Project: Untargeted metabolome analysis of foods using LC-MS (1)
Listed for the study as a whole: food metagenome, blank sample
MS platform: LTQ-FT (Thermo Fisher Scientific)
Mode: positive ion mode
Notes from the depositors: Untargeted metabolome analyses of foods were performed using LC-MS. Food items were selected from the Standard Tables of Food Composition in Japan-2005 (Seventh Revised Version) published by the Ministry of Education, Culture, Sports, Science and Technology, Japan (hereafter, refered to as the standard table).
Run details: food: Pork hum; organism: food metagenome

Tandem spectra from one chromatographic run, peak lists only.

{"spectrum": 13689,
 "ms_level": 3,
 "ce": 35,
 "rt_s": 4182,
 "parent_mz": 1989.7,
 "mass_to_charge": [1830.8,1857.1,1863.6,1876.0,1880.9,1896.3,1917.7,1919.8,1943.0,1957.0,1959.3,1962.4,1964.3,1966.3,1968.5,1969.7,1977.2,1979.6,1982.3,1983.0,1985.5,1987.5],
 "rel_int": [4,9,4,7,3,9,8,3,18,12,12,6,5,6,44,100,3,4,9,31,34,48]}

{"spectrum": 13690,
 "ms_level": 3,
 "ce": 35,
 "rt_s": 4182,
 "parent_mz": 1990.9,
 "mass_to_charge": [1756.5,1868.5,1899.8,1901.8,1905.5,1919.0,1921.8,1926.6,1933.2,1936.5,1941.1,1947.4,1948.5,1955.8,1959.9,1962.8,1967.8,1979.9,1984.5,1987.3,1988.9,1991.2],
 "rel_int": [8,11,7,7,67,7,6,7,16,7,25,57,8,6,29,72,15,100,9,17,27,34]}

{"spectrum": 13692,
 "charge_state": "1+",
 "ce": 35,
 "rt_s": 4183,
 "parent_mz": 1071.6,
 "mass_to_charge": [613.1,881.9,906.3,1069.3],
 "rel_int": [85,100,15,77]}

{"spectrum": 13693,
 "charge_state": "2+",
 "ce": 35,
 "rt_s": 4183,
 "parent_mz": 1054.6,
 "mass_to_charge": [1848.8,1880.7,1922.6,1940.6,1949.1,1958.2,1965.3,1970.8,1979.4,1986.4,1991.2,1994.3,1997.0,1998.6],
 "rel_int": [2,3,6,3,2,7,100,3,11,13,7,8,11,3]}

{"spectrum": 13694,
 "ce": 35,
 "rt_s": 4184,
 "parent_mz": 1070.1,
 "mass_to_charge": [423.8,551.5,699.3,725.2,742.3,780.3,1034.3,1043.1,1058.8],
 "rel_int": [45,59,40,27,70,22,100,73,50]}

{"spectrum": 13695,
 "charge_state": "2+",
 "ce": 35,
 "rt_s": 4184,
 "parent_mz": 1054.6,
 "mass_to_charge": [1817.8,1833.8,1873.2,1903.3,1906.0,1914.9,1921.3,1943.2,1951.8,1953.7,1956.6,1958.0,1967.4,1970.5,1975.8,1981.6,1983.6,1990.2,1993.1,1996.8,1997.9,1998.8],
 "rel_int": [10,5,32,13,7,5,66,11,17,60,11,8,15,6,21,14,5,11,100,5,7,33]}

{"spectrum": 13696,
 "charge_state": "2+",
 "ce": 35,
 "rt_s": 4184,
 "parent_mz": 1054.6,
 "mass_to_charge": [1825.0,1871.0,1897.5,1917.5,1938.8,1943.6,1957.9,1960.4,1963.7,1965.9,1966.6,1967.5,1974.3,1975.4,1976.8,1980.9,1985.8,1991.9,1993.4,1994.5,1996.3,1997.2],
 "rel_int": [9,19,8,8,100,36,10,8,37,16,10,33,47,56,9,14,21,18,9,11,13,14]}

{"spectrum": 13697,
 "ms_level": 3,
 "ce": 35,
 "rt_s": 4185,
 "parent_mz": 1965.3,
 "mass_to_charge": [1729.7,1837.1,1841.9,1875.1,1883.4,1885.6,1894.7,1905.5,1912.6,1913.2,1918.0,1922.8,1926.9,1927.8,1937.2,1937.9,1938.6,1948.3,1949.0,1951.3,1953.2,1962.7],
 "rel_int": [16,19,30,22,17,35,6,10,7,9,13,11,13,11,54,16,14,18,8,9,15,100]}

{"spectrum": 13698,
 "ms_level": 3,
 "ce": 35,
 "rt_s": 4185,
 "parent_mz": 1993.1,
 "mass_to_charge": [1911.7,1916.4,1920.6,1925.8,1928.2,1931.7,1944.8,1946.0,1949.2,1957.0,1957.7,1961.3,1964.4,1966.9,1967.7,1969.0,1972.1,1980.7,1986.0,1986.9,1987.6,1988.6],
 "rel_int": [5,15,6,12,6,4,13,8,6,8,6,13,5,5,12,7,23,5,9,94,100,5]}

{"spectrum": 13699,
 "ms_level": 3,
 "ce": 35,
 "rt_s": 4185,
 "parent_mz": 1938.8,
 "mass_to_charge": [1774.1,1777.8,1817.9,1827.1,1830.4,1835.2,1836.8,1840.1,1854.1,1884.1,1889.3,1891.4,1893.6,1909.9,1919.7,1921.7,1922.6,1923.8,1932.0,1933.6,1935.1,1935.9],
 "rel_int": [4,4,11,7,3,3,5,4,7,100,17,11,4,9,16,11,7,12,4,6,32,14]}

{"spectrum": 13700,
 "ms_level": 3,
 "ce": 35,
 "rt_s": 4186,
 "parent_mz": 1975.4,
 "mass_to_charge": [1760.4,1821.4,1866.0,1891.4,1893.1,1894.0,1900.7,1908.2,1911.5,1917.4,1928.0,1932.0,1934.6,1936.8,1946.9,1948.5,1949.3,1959.9,1962.2,1964.8,1965.6,1969.2],
 "rel_int": [12,19,78,35,48,11,23,27,11,18,18,15,33,15,16,32,40,11,100,19,10,25]}

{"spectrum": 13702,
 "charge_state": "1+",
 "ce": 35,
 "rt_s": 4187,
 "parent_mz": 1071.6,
 "mass_to_charge": [805.2,855.9],
 "rel_int": [100,14]}

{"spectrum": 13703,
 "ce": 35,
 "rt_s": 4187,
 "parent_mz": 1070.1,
 "mass_to_charge": [416.9,423.3,581.1,728.9],
 "rel_int": [31,100,49,20]}

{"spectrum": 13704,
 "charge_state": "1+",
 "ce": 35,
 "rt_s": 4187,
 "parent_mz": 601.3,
 "mass_to_charge": [229.4,305.2,349.1,365.7,368.7,380.2,387.2,405.8,407.8,415.4,420.4,437.0,463.5,471.2,473.4,532.4,555.2,570.5,572.5,580.9,582.6,583.4],
 "rel_int": [4,5,5,5,5,6,9,6,5,6,11,7,8,10,6,4,62,9,7,9,63,100]}

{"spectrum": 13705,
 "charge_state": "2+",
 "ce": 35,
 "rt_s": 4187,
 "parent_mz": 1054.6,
 "mass_to_charge": [1875.7,1888.8,1939.6,1948.4,1949.7,1952.9,1956.7,1958.2,1959.5,1960.4,1962.6,1967.9,1970.2,1972.6,1973.4,1976.0,1984.5,1986.3,1991.6,1992.8,1995.4,1998.3],
 "rel_int": [20,10,18,11,73,61,18,45,16,19,100,10,31,17,26,99,28,41,13,20,25,29]}

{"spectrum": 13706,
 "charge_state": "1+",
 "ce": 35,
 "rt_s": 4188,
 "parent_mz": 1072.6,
 "mass_to_charge": [309.0,575.3,700.1],
 "rel_int": [100,51,26]}

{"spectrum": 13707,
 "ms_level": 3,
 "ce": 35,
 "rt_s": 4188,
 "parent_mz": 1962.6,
 "mass_to_charge": [1838.2,1854.7,1867.7,1883.7,1901.6,1914.9,1924.8,1928.6,1930.6,1933.0,1938.5,1941.3,1941.9,1943.1,1945.7,1949.8,1950.4,1952.5,1956.8,1957.5,1960.2,1962.7],
 "rel_int": [12,26,15,25,26,16,26,21,16,25,14,40,31,100,60,93,27,20,20,99,36,13]}

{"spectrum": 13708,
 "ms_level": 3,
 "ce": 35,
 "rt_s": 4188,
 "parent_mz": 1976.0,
 "mass_to_charge": [1855.5,1860.2,1877.8,1902.8,1904.9,1908.9,1918.6,1923.4,1929.8,1937.8,1942.3,1947.2,1955.1,1955.8,1957.0,1960.4,1961.8,1964.1,1965.2,1969.1,1973.0,1973.8],
 "rel_int": [10,18,9,11,14,10,14,15,38,19,100,18,12,37,9,35,16,18,88,9,17,10]}

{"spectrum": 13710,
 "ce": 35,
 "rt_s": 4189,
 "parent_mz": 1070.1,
 "mass_to_charge": [423.0,453.4,470.7,505.3,581.3,603.2,724.9,731.5,814.7,860.1,906.7,917.0],
 "rel_int": [27,72,23,18,28,6,100,15,12,4,19,18]}

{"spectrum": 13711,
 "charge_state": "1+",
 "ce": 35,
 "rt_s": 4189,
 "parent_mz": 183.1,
 "mass_to_charge": [129.0,146.8,164.9],
 "rel_int": [11,45,100]}

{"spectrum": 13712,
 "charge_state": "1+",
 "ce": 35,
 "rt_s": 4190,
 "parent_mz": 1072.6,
 "mass_to_charge": [376.8,488.0,802.5,999.2,1054.0],
 "rel_int": [13,13,26,100,17]}

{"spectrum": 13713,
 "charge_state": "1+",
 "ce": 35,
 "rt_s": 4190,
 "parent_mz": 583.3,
 "mass_to_charge": [297.2,341.3,565.2],
 "rel_int": [6,34,100]}

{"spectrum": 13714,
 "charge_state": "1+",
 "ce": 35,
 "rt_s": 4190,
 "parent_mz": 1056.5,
 "mass_to_charge": [548.9,587.8,760.6,809.4,1003.9,1041.7],
 "rel_int": [57,22,41,17,5,100]}

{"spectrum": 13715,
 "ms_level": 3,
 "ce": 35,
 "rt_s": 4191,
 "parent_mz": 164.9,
 "mass_to_charge": [84.8,88.3,110.9,128.8,147.0],
 "rel_int": [2,3,3,36,100]}

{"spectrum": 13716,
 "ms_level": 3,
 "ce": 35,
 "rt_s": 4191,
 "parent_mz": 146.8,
 "mass_to_charge": [68.9,111.1,129.0],
 "rel_int": [100,3,40]}

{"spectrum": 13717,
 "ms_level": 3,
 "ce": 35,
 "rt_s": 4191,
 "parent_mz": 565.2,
 "mass_to_charge": [341.4,415.9,547.3],
 "rel_int": [100,2,4]}

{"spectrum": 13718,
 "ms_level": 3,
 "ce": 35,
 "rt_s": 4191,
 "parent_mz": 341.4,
 "mass_to_charge": [109.2,192.8,239.3,247.5,249.4,285.3],
 "rel_int": [42,29,75,56,100,36]}

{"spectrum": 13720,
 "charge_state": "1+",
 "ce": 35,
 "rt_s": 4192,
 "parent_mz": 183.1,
 "mass_to_charge": [128.9,146.9,164.9],
 "rel_int": [11,48,100]}

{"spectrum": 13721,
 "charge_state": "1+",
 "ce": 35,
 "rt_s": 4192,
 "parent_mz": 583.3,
 "mass_to_charge": [297.2,341.3,562.2,564.8,565.4],
 "rel_int": [7,45,3,13,100]}

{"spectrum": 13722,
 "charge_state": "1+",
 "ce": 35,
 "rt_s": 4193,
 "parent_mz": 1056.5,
 "mass_to_charge": [625.7,738.5,1037.5],
 "rel_int": [67,100,58]}
